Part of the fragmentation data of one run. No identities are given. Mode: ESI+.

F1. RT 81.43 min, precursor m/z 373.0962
HIGH (30-100%): [357.0572, 314.9543]
MID (10-30%): [355.1492, 325.0312, 313.2286, 291.0626, 283.2607, 263.0694, 187.1196]
LOW (0-10%): [354.1250]

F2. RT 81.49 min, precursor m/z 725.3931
HIGH (30-100%): [627.6387]
MID (10-30%): [708.3931, 707.4083, 706.6570, 681.4497, 605.6041, 365.2957, 364.2029, 351.3184]
LOW (0-10%): [682.5466]

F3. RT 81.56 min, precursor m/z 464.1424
HIGH (30-100%): [446.8490]
MID (10-30%): [445.4841, 404.2392]
LOW (0-10%): [428.3755, 407.3508, 406.2924, 403.2357, 383.2620, 179.0968, 171.0943]

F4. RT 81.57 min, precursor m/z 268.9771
HIGH (30-100%): [186.9948, 104.9921]
MID (10-30%): [268.9810]
LOW (0-10%): [251.1987, 233.2257, 224.9779, 181.0831, 121.1010, 109.1009, 95.0853]

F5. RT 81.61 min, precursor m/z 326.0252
HIGH (30-100%): [266.9887, 266.0047, 224.9779]
LOW (0-10%): [223.9770]

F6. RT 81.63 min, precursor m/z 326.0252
HIGH (30-100%): [266.9201, 265.9662]
MID (10-30%): [308.1796, 307.3648]
LOW (0-10%): [309.1563, 284.2756, 265.2007, 251.1752, 237.1430, 109.1114]

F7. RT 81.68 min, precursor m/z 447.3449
HIGH (30-100%): [289.0995, 141.0557]
MID (10-30%): [431.2518, 429.4229, 307.2636, 99.0785]
LOW (0-10%): [430.5219, 389.3329, 167.1798, 148.9463]

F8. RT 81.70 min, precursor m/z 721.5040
HIGH (30-100%): [704.6173, 703.4226, 661.4767, 636.2720, 623.5498, 617.2200, 595.2689, 580.5593]
MID (10-30%): [578.5087, 184.0490]

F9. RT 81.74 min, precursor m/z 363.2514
HIGH (30-100%): [345.2591, 247.0249, 99.0312]
MID (10-30%): [303.0963, 265.1451, 195.1241, 148.9901]
LOW (0-10%): [346.1669, 307.1003, 277.9462]

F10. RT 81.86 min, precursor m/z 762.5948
HIGH (30-100%): [183.9539]
MID (10-30%): [745.4419, 663.4701, 577.5806]
LOW (0-10%): [744.5693, 719.5850, 704.5197, 702.4868, 621.6564, 184.9662]

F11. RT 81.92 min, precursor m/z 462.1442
HIGH (30-100%): [445.1479]
MID (10-30%): [444.2732, 443.4593]
LOW (0-10%): [446.1003, 404.2866, 402.2742, 401.1338, 256.2025, 178.1357, 141.1204]

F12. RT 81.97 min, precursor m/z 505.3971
HIGH (30-100%): [487.4097]
MID (10-30%): [496.9032, 488.3548, 469.4838, 459.4368, 447.3013, 445.3337, 420.9132]
LOW (0-10%): [496.1545, 424.0259]

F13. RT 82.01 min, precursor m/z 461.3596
HIGH (30-100%): [443.3726, 303.2181, 289.1369]
MID (10-30%): [444.3642, 402.2514, 401.3011, 373.3458, 321.3374, 155.1120, 141.1141]

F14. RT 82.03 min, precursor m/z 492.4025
HIGH (30-100%): [447.3282]
MID (10-30%): [475.1880, 474.2806, 270.2861]
LOW (0-10%): [456.4944, 434.1852, 432.4109, 429.1248, 407.1376, 404.3332]

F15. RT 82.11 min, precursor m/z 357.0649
HIGH (30-100%): [357.0661, 287.0057, 285.0087]
MID (10-30%): [286.0090, 268.9949]
LOW (0-10%): [341.0364, 270.9741, 267.9980, 266.9985, 209.0772]

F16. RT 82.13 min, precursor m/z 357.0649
HIGH (30-100%): [268.9489]
MID (10-30%): [268.0332, 266.9839]
LOW (0-10%): [341.0781, 339.1546, 297.0533, 286.9983, 270.9380, 269.9788, 192.1589]

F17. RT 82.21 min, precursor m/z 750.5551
HIGH (30-100%): [750.5535, 732.3319, 707.6318, 609.5314, 390.2089, 364.2496]
MID (10-30%): [733.6086, 652.6095, 387.3708, 361.3342]

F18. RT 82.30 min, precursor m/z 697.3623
HIGH (30-100%): [599.5188, 323.2715]
MID (10-30%): [680.2709, 679.2479, 577.5328, 311.2991]
LOW (0-10%): [653.2735, 637.2870, 573.5516, 312.3161]

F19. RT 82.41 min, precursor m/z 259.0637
HIGH (30-100%): [242.1161, 241.1447, 217.0802, 199.0445]
MID (10-30%): [240.1442, 216.2190, 213.0559, 201.1843, 185.1692, 157.0702]

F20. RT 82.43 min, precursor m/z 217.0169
HIGH (30-100%): [199.1181, 157.0145, 155.0615]
MID (10-30%): [173.0701, 157.9202, 147.1432]
LOW (0-10%): [198.0560, 161.1544, 119.0358]

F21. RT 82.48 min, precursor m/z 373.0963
HIGH (30-100%): [357.0666, 315.0018, 287.0060, 273.9752]
MID (10-30%): [297.9762, 286.0088, 285.0091, 268.9947, 228.9008]
LOW (0-10%): [104.9922]

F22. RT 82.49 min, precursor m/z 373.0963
HIGH (30-100%): [357.0313, 314.9609]
MID (10-30%): [364.9223, 355.1917, 290.8687, 283.3127, 266.2054, 227.2765, 187.0908]
LOW (0-10%): [137.9982]

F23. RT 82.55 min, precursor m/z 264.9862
HIGH (30-100%): [247.2243]
MID (10-30%): [191.1420]
LOW (0-10%): [237.1564, 219.2005, 209.1136, 205.1303, 155.1400, 149.1259, 112.0566, 95.0713]

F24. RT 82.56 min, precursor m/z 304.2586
HIGH (30-100%): [304.2602]
LOW (0-10%): [244.9410, 218.9852, 216.9886, 205.9670, 202.9733, 193.0122, 159.9244, 124.1402, 93.9055]

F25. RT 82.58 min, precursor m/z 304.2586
HIGH (30-100%): [287.1734, 286.1055, 268.1973]
MID (10-30%): [269.1936, 258.1535, 246.1464, 244.2782, 241.0595, 232.0412, 219.2502]

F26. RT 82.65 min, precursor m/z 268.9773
HIGH (30-100%): [104.9920]
MID (10-30%): [268.9800, 186.9947]
LOW (0-10%): [251.1991, 224.9781, 181.0824, 137.1318, 123.1164, 109.1007, 95.0851]

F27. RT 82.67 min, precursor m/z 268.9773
HIGH (30-100%): [251.2096, 186.9777]
MID (10-30%): [233.1511, 211.0596]
LOW (0-10%): [252.2086, 227.2214, 226.1366, 223.1268, 209.0975, 181.1251]

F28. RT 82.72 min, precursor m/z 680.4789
HIGH (30-100%): [662.4777, 624.3591]
MID (10-30%): [671.6861, 663.4396, 645.3694, 620.1922, 595.2330]
LOW (0-10%): [620.8482, 512.3143, 468.5674]

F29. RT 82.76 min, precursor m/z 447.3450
HIGH (30-100%): [289.0715, 141.0360]
MID (10-30%): [429.2690, 307.2115, 85.0782]
LOW (0-10%): [431.2722, 430.4586, 387.2906, 148.9815]

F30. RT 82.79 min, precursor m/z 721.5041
HIGH (30-100%): [721.4973, 703.6138]
MID (10-30%): [702.6993, 661.4261, 623.5409, 580.7260]
LOW (0-10%): [598.3918, 577.5870, 397.3006, 184.1176]

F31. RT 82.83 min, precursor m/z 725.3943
HIGH (30-100%): [627.5568]
MID (10-30%): [708.3269, 707.4670, 681.4849, 605.6186, 365.2612, 364.3735, 351.3647]
LOW (0-10%): [682.5720, 665.3925]

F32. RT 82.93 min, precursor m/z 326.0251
HIGH (30-100%): [266.9887, 266.0049, 224.9781]
LOW (0-10%): [251.0463, 233.0356, 223.9775, 222.9926, 153.0694]

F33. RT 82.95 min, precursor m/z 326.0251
HIGH (30-100%): [267.0172, 265.9582]
MID (10-30%): [309.2058, 308.2188, 307.2829, 290.1822, 238.2051]
LOW (0-10%): [268.0899, 233.1690, 137.0085]

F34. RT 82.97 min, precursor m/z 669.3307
HIGH (30-100%): [652.4014, 651.6008, 650.8807, 609.3243, 439.4962, 311.2558, 295.2601, 283.3059]
MID (10-30%): [571.6631, 534.7552]

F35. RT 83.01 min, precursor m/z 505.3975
HIGH (30-100%): [487.3577, 445.2817]
MID (10-30%): [496.7968, 488.3928, 469.3966, 447.3365, 417.3423]
LOW (0-10%): [473.2348, 423.1985, 403.3813]

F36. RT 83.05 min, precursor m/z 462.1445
HIGH (30-100%): [445.1133, 444.4310]
MID (10-30%): [443.4423, 402.4602]
LOW (0-10%): [445.7250, 388.2408, 377.1344, 373.3232, 177.9915, 155.1262]

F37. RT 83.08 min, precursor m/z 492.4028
HIGH (30-100%): [447.3118]
MID (10-30%): [475.4071, 474.4225]
LOW (0-10%): [434.4682, 432.4224, 409.9681, 407.1652, 404.2104, 386.2417, 270.3099]

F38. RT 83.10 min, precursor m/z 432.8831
HIGH (30-100%): [322.8567, 320.8759]
MID (10-30%): [415.3060, 318.9118]
LOW (0-10%): [414.2514, 322.1287, 268.9704, 210.8669, 208.9422]

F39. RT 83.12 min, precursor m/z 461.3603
HIGH (30-100%): [461.3585, 443.2668]
MID (10-30%): [417.1544, 403.2845, 401.2946, 378.9434, 373.2485, 197.2473]
LOW (0-10%): [376.1154, 329.2173]

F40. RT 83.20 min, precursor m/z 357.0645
HIGH (30-100%): [357.0661, 287.0056]
MID (10-30%): [286.0085, 285.0085, 268.9947]
LOW (0-10%): [341.0342, 270.9749, 266.9978, 209.0781]

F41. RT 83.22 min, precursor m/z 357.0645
HIGH (30-100%): [268.9373, 267.0715]
MID (10-30%): [267.9475]
LOW (0-10%): [341.1224, 338.2114, 287.0565, 286.0081, 283.2226, 280.2224, 270.9721]

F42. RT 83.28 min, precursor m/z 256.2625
HIGH (30-100%): [239.1727, 238.1260]
MID (10-30%): [220.2219, 214.1760, 156.1081]
LOW (0-10%): [211.1128, 202.1717, 195.9321, 192.2452, 154.9745]

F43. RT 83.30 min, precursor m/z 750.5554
HIGH (30-100%): [732.6877, 707.5839, 652.5939, 609.6279, 390.2128, 365.2711, 364.2754]
MID (10-30%): [705.7509, 690.3086, 386.6571]

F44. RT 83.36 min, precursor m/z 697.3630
HIGH (30-100%): [599.4805, 323.3612]
MID (10-30%): [680.3604, 679.6498, 577.5287, 311.2537]
LOW (0-10%): [678.8165, 639.2465, 340.0137, 305.2390]

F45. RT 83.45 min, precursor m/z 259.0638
HIGH (30-100%): [241.0865, 217.1079, 213.1519, 199.0278]
MID (10-30%): [240.3034, 230.2400, 187.0740, 185.1093, 184.2124, 175.0428]

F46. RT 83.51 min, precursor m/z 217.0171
HIGH (30-100%): [199.0930, 175.1709, 173.1691, 157.1119, 155.0380]
MID (10-30%): [158.1404]
LOW (0-10%): [215.2759, 189.2115, 172.1875, 129.0371]

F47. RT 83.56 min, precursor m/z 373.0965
HIGH (30-100%): [357.0663, 315.0018, 287.0058, 273.9749]
MID (10-30%): [286.0099, 285.0092, 268.9954, 228.9003]
LOW (0-10%): [297.9756, 104.9921]

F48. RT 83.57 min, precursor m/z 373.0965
HIGH (30-100%): [357.1010, 315.0820, 291.0144, 283.1683, 187.0846]
MID (10-30%): [355.2374, 354.3749, 262.9441, 219.2689, 164.0224]

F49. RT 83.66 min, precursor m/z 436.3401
HIGH (30-100%): [436.3377, 419.3792, 418.2905, 391.2978, 324.8338, 324.0037, 322.9435]
MID (10-30%): [354.2443, 322.0932, 271.9128]

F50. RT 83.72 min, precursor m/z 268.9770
HIGH (30-100%): [104.9920]
MID (10-30%): [186.9947]
LOW (0-10%): [251.1976, 233.2258, 224.9783, 181.0841, 137.1316, 123.1164, 109.1007]

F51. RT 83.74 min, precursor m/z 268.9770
HIGH (30-100%): [251.2142, 186.9531]
MID (10-30%): [233.1982]
LOW (0-10%): [252.1748, 227.0718, 223.1440, 210.1997, 205.1118, 195.1324, 155.0987]

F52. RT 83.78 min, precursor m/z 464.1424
HIGH (30-100%): [447.2154, 446.3203]
MID (10-30%): [445.4511, 406.1646, 405.2349, 404.3406]
LOW (0-10%): [403.2213, 319.3067, 280.2951, 179.9997]

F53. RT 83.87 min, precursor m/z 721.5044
HIGH (30-100%): [704.5245, 703.5112, 677.4015, 661.3666, 636.2508, 623.5847, 580.8304, 184.0354]
MID (10-30%): [587.2099, 397.2901]

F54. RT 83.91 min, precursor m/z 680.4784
HIGH (30-100%): [663.5029, 662.5402, 624.4277]
MID (10-30%): [635.6167, 622.3505, 620.3568, 598.3591, 595.2028, 568.3741, 567.4277]

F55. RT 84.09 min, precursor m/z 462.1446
HIGH (30-100%): [445.1252]
MID (10-30%): [444.3463]
LOW (0-10%): [443.5039, 402.1842, 401.4116, 399.3000, 376.7690, 373.4543, 304.1729, 178.0445]

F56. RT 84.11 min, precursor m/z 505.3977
HIGH (30-100%): [487.4115, 445.3488]
MID (10-30%): [488.3100, 447.0818, 421.0125, 417.3196, 375.1675]
LOW (0-10%): [431.2662, 423.4161, 371.1815]

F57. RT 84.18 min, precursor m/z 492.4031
HIGH (30-100%): [447.3003]
MID (10-30%): [475.3130, 474.3098]
LOW (0-10%): [434.4779, 432.2009, 410.8427, 407.1956, 386.1423, 325.0830, 270.3175]

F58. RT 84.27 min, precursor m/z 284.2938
HIGH (30-100%): [267.3294, 266.2066, 248.2882]
MID (10-30%): [199.2356]
LOW (0-10%): [238.1842, 224.0991, 212.2096, 197.1025, 157.1139, 121.1208]

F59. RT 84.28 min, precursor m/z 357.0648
HIGH (30-100%): [357.0663, 287.0057]
MID (10-30%): [286.0092, 285.0088, 268.9949]
LOW (0-10%): [341.0340, 270.9744, 267.9976, 266.9975, 91.0570]

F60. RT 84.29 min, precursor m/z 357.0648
HIGH (30-100%): [268.9826]
MID (10-30%): [267.9604, 266.9326]
LOW (0-10%): [341.1911, 339.2135, 338.3127, 297.0709, 270.9871, 270.0156, 245.1057]

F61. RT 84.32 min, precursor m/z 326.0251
HIGH (30-100%): [266.9768, 265.9702]
MID (10-30%): [308.1280, 307.2666]
LOW (0-10%): [297.9746, 289.9860, 280.1959, 268.0435, 243.9417, 237.1774]

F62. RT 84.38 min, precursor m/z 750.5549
HIGH (30-100%): [750.5533, 733.5282, 732.4751, 690.2458, 665.3331, 652.5862, 609.5791, 390.2400, 364.2266, 361.3376]

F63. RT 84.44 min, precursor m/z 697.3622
HIGH (30-100%): [599.5342]
MID (10-30%): [680.4088, 577.5779, 323.2339, 311.2479]
LOW (0-10%): [679.5328, 678.6539, 637.1716, 612.1956, 339.9647]

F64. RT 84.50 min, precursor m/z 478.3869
HIGH (30-100%): [478.3837, 461.3666, 460.4094, 418.2469]
MID (10-30%): [445.9282, 442.6869, 433.4914, 420.2224, 419.1497, 390.4241]

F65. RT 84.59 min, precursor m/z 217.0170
HIGH (30-100%): [199.0555, 161.1875, 157.0954, 155.1391]
MID (10-30%): [199.8173, 189.0588, 172.9537, 157.9939, 133.1121]
LOW (0-10%): [156.0921]

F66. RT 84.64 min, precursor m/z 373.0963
HIGH (30-100%): [357.0659, 315.0014, 287.0054, 273.9750]
MID (10-30%): [286.0085, 285.0085, 268.9960, 228.9006]
LOW (0-10%): [297.9733, 104.9920]

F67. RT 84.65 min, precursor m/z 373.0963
HIGH (30-100%): [357.0512, 315.0135, 291.1014, 283.2559]
MID (10-30%): [354.9711, 339.1669, 329.2754, 288.0180, 189.1703, 187.1114]

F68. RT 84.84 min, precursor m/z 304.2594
HIGH (30-100%): [287.2137, 286.2449, 260.2424]
MID (10-30%): [262.1324, 244.1076, 218.9425, 217.0515, 200.0880, 189.9545, 119.0054]

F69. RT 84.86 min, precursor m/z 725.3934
HIGH (30-100%): [627.5297, 351.3368]
MID (10-30%): [708.4722, 707.5619, 681.5038, 605.6420, 364.3605]
LOW (0-10%): [706.7357, 682.4951, 628.2914]

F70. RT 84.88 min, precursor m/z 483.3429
HIGH (30-100%): [466.3716, 465.4170, 425.2963, 423.3416, 351.2820, 343.2626, 295.1401]
MID (10-30%): [439.3270, 409.2732, 401.2263]

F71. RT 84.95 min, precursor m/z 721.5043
HIGH (30-100%): [721.5077, 703.3583]
MID (10-30%): [704.3373, 661.5969, 638.9208, 636.1129, 623.5074, 591.4943, 580.5774, 399.3174]

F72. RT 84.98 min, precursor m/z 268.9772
HIGH (30-100%): [104.9921]
MID (10-30%): [186.9947]
LOW (0-10%): [251.1985, 233.2244, 224.9780, 149.1320, 123.1167, 121.1010, 109.1008, 95.0853]

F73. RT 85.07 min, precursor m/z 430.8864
HIGH (30-100%): [320.8581, 318.8565]
MID (10-30%): [343.0009, 208.9365]
LOW (0-10%): [413.2847, 311.2878, 211.0018]

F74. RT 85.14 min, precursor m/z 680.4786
HIGH (30-100%): [663.4088, 662.4385]
MID (10-30%): [624.5813, 623.9202, 608.4263, 595.3998]
LOW (0-10%): [644.6887, 620.3957, 566.4139, 222.1119]

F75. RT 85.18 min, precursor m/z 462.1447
HIGH (30-100%): [445.1034]
MID (10-30%): [444.3826, 443.3737, 402.2894, 377.3174, 178.0196]
LOW (0-10%): [425.4791, 404.2341, 162.0820, 155.1314]

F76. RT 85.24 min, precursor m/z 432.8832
HIGH (30-100%): [322.8373, 320.8503]
MID (10-30%): [415.3830, 318.8571, 210.8981]
LOW (0-10%): [345.1581, 321.9256, 268.9167, 212.8335, 208.9721]

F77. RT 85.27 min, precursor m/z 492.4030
HIGH (30-100%): [474.5191, 447.3254]
LOW (0-10%): [475.4086, 457.3947, 434.2651, 432.3419, 409.7047, 407.1805, 388.3653, 270.2654]

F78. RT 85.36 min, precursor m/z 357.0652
HIGH (30-100%): [357.0661, 287.0056]
MID (10-30%): [286.0087, 285.0085, 268.9950]
LOW (0-10%): [341.0350, 270.9742, 267.9975, 266.9984, 91.0570]

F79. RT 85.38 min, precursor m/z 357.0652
HIGH (30-100%): [268.9306]
MID (10-30%): [341.0672, 267.9357, 267.0036]
LOW (0-10%): [339.2611, 338.3054, 314.2947, 287.0164, 270.8504, 196.9581]

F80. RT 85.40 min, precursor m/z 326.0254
HIGH (30-100%): [308.3060, 267.0977, 266.0232]
MID (10-30%): [309.2965, 307.2835]
LOW (0-10%): [290.3086, 280.0601, 268.3007, 252.0430, 233.2434]

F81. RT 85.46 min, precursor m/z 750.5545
HIGH (30-100%): [732.6425, 690.0223, 609.5674, 390.2206, 364.2878]
MID (10-30%): [707.6096, 652.6250, 366.2932, 365.1910, 361.3085]

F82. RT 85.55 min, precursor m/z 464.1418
HIGH (30-100%): [446.8641, 445.4602]
LOW (0-10%): [422.3322, 420.3849, 405.3517, 404.1561, 403.2800, 382.1403, 180.0080, 179.1086]

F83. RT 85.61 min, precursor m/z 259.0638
HIGH (30-100%): [241.0556, 231.2064, 213.1238, 199.0333]
MID (10-30%): [242.1453, 216.9668, 200.9830, 175.0204, 157.0309, 90.0005]

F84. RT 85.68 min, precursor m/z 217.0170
HIGH (30-100%): [199.1401, 175.2132, 173.1533, 157.1728, 155.1292]
MID (10-30%): [189.2204, 159.0286, 115.0718, 111.1124]
LOW (0-10%): [142.9998]

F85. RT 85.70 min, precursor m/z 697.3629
HIGH (30-100%): [599.4991, 311.3367]
MID (10-30%): [680.4175, 679.7629, 637.1397, 577.5970, 340.0323, 323.3106]
LOW (0-10%): [678.5710, 305.1672]

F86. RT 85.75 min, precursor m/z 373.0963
HIGH (30-100%): [357.0661, 315.0012, 287.0056, 273.9747]
MID (10-30%): [297.9752, 286.0081, 285.0082, 268.9946, 228.9001]
LOW (0-10%): [316.0116]

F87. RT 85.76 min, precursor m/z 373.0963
HIGH (30-100%): [357.2271, 355.2833, 315.0123]
MID (10-30%): [356.2548, 304.9026, 285.3552, 227.2214]
LOW (0-10%): [288.1948, 187.0916, 181.1035]

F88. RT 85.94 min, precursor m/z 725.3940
HIGH (30-100%): [627.5007]
MID (10-30%): [708.4827, 681.6523, 364.2428, 351.3191]
LOW (0-10%): [707.7289, 706.7616, 682.6096, 666.6793, 605.5920]

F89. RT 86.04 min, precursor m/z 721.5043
HIGH (30-100%): [703.5886, 661.4993, 636.2803, 606.5596, 603.1524, 437.3760]
MID (10-30%): [662.3871, 623.5984, 595.4646, 533.3879]

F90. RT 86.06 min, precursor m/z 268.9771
HIGH (30-100%): [104.9921]
MID (10-30%): [186.9948]
LOW (0-10%): [251.1983, 224.9781, 181.0836, 135.1160, 123.1163, 109.1009, 95.0854]

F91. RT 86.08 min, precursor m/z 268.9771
HIGH (30-100%): [251.1118, 186.9984]
MID (10-30%): [233.2681, 227.1482]
LOW (0-10%): [224.0344, 223.1833, 210.9902, 209.1446, 177.1241, 104.9952]

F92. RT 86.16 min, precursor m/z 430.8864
HIGH (30-100%): [320.8272, 318.8455]
MID (10-30%): [343.0084, 208.8559]
LOW (0-10%): [413.2079, 342.0662, 341.0858, 311.3319, 210.9031]

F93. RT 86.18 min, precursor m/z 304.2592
HIGH (30-100%): [287.1950, 286.2101, 244.2473]
MID (10-30%): [263.0372, 262.1012, 246.2042, 219.1392, 217.0214, 193.0786, 185.1957]

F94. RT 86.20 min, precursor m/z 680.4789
HIGH (30-100%): [663.5490, 662.5584, 624.2562]
MID (10-30%): [620.4274, 595.3560]
LOW (0-10%): [622.5272, 608.4766, 594.5844, 545.5229, 518.2488]

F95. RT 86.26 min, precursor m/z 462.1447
HIGH (30-100%): [444.9369]
MID (10-30%): [443.3363]
LOW (0-10%): [426.1775, 406.2945, 402.2950, 377.2006, 373.4370, 289.0968, 252.0606, 178.0944]

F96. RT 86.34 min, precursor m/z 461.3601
HIGH (30-100%): [461.3601, 443.4613]
MID (10-30%): [405.2111, 401.2183, 387.2378, 373.3492, 303.2444, 289.1735, 255.1486, 155.1537]

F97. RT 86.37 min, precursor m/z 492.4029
HIGH (30-100%): [474.4564, 447.3039]
MID (10-30%): [475.3009]
LOW (0-10%): [434.4396, 432.3820, 420.3275, 407.1585, 404.0121, 289.2293, 270.3349]

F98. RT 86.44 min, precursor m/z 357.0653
HIGH (30-100%): [357.0663, 287.0058]
MID (10-30%): [286.0089, 285.0086, 268.9950]
LOW (0-10%): [341.0351, 270.9742, 267.9991, 266.9982]

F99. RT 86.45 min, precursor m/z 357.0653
HIGH (30-100%): [268.9424]
MID (10-30%): [267.9308, 266.9872]
LOW (0-10%): [341.1042, 339.2359, 297.1651, 287.0630, 283.1823, 271.9056, 269.9606]

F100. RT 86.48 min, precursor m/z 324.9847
HIGH (30-100%): [267.0891, 265.9456]
MID (10-30%): [309.1094, 308.2598, 307.2701]
LOW (0-10%): [298.3519, 284.2856, 283.1787, 243.0757, 233.2426]

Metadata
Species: Mus musculus
Mass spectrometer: LTQ Orbitrap Velos
Time: 6 days
Material: brain cortex
Strain: C57BL/6J
Extract: MPLEx chloroform/methanol, lipid phase
Treatment: mock (PBS)
Method: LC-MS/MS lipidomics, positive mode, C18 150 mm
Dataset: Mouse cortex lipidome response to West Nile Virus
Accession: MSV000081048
